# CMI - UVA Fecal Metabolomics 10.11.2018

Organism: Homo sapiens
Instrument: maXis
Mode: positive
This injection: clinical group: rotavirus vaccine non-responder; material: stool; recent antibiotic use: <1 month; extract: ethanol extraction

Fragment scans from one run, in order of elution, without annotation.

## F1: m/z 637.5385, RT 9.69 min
{236.2372, 0.025} / {252.2690, 0.036} / {264.2708, 0.202} / {265.2721, 0.039} / {282.2800, 0.035} /
{283.2655, 0.029} / {284.2707, 0.025} / {309.2802, 0.062} / {590.5911, 0.028} / {602.5889, 0.078} /
{603.5937, 0.036} / {620.6010, 0.092} / {621.6021, 0.021} / {637.5391, 1.000}

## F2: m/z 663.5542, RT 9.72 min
{252.2716, 0.034} / {262.2564, 0.063} / {264.2698, 0.101} / {265.2758, 0.020} / {282.2829, 0.022} /
{283.2655, 0.191} / {284.2689, 0.166} / {309.2836, 0.025} / {310.2839, 0.024} / {311.2954, 0.025} /
{628.6053, 0.057} / {646.6151, 0.041} / {648.6186, 0.021} / {663.5543, 1.000}

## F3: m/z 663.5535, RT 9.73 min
{252.2702, 0.019} / {262.2531, 0.063} / {264.2677, 0.068} / {282.2816, 0.018} / {283.2635, 0.177} /
{284.2679, 0.088} / {285.2699, 0.022} / {309.2778, 0.035} / {310.2823, 0.025} / {628.6034, 0.033} /
{646.6111, 0.023} / {660.6077, 0.015} / {661.5353, 0.023} / {663.5543, 1.000}

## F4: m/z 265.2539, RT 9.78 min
{80.0577, 0.148} / {83.0481, 0.152} / {87.9279, 0.159} / {95.0809, 0.148} / {97.0653, 0.265} /
{97.1004, 0.279} / {110.1019, 0.159} / {121.0979, 0.201} / {125.0982, 0.180} / {135.1213, 0.180} /
{138.0535, 0.148} / {149.1358, 0.265} / {258.8915, 0.283} / {265.2515, 1.000}

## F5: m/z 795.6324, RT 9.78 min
{87.0460, 0.010} / {99.0794, 0.010} / {108.0892, 0.011} / {117.0941, 0.024} / {309.2800, 0.108} /
{310.2827, 0.045} / {311.2848, 0.020} / {593.4582, 0.015} / {791.6765, 0.014} / {792.5981, 0.012} /
{792.6841, 0.014} / {792.7087, 0.015} / {793.5235, 0.011} / {795.6314, 1.000}

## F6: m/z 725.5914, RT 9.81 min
{283.2624, 0.046} / {284.2657, 0.034} / {309.2805, 0.286} / {310.2843, 0.046} / {327.0739, 0.027} /
{383.1408, 0.031} / {439.2011, 0.023} / {440.2076, 0.017} / {495.2638, 0.044} / {663.4559, 0.034} /
{664.4553, 0.036} / {722.6030, 0.023} / {723.5703, 0.021} / {725.5911, 1.000}

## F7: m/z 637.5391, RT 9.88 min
{250.2546, 0.209} / {251.2627, 0.044} / {252.2680, 0.031} / {264.2702, 0.116} / {265.2730, 0.038} /
{268.2603, 0.026} / {284.2698, 0.023} / {309.2811, 0.196} / {310.2852, 0.019} / {447.2943, 0.016} /
{598.5965, 0.017} / {616.6055, 0.104} / {617.6077, 0.050} / {637.5397, 1.000}

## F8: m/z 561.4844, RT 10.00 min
{83.0845, 0.057} / {97.1010, 0.064} / {109.1023, 0.054} / {147.1199, 0.049} / {153.1618, 0.041} /
{163.1469, 0.047} / {193.1369, 0.047} / {238.2342, 0.042} / {249.1420, 0.062} / {263.2324, 0.058} /
{333.2754, 0.050} / {559.4033, 0.075} / {559.4711, 0.087} / {561.4841, 1.000}

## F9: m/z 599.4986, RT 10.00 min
{109.0680, 0.053} / {137.0945, 0.028} / {147.0804, 0.055} / {185.0066, 0.029} / {245.2246, 0.042} /
{265.2473, 0.037} / {309.2780, 0.056} / {315.2307, 0.086} / {317.2474, 0.149} / {337.1089, 0.031} /
{596.5276, 0.044} / {597.3565, 0.028} / {597.4825, 0.735} / {599.5023, 1.000}

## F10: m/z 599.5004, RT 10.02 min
{95.0881, 0.053} / {121.0655, 0.075} / {226.9537, 0.053} / {245.1705, 0.047} / {303.2340, 0.090} /
{309.2778, 0.063} / {315.2267, 0.197} / {316.2357, 0.108} / {317.2486, 0.091} / {319.2757, 0.046} /
{596.5206, 0.066} / {597.3276, 0.064} / {597.4846, 0.939} / {599.5049, 1.000}
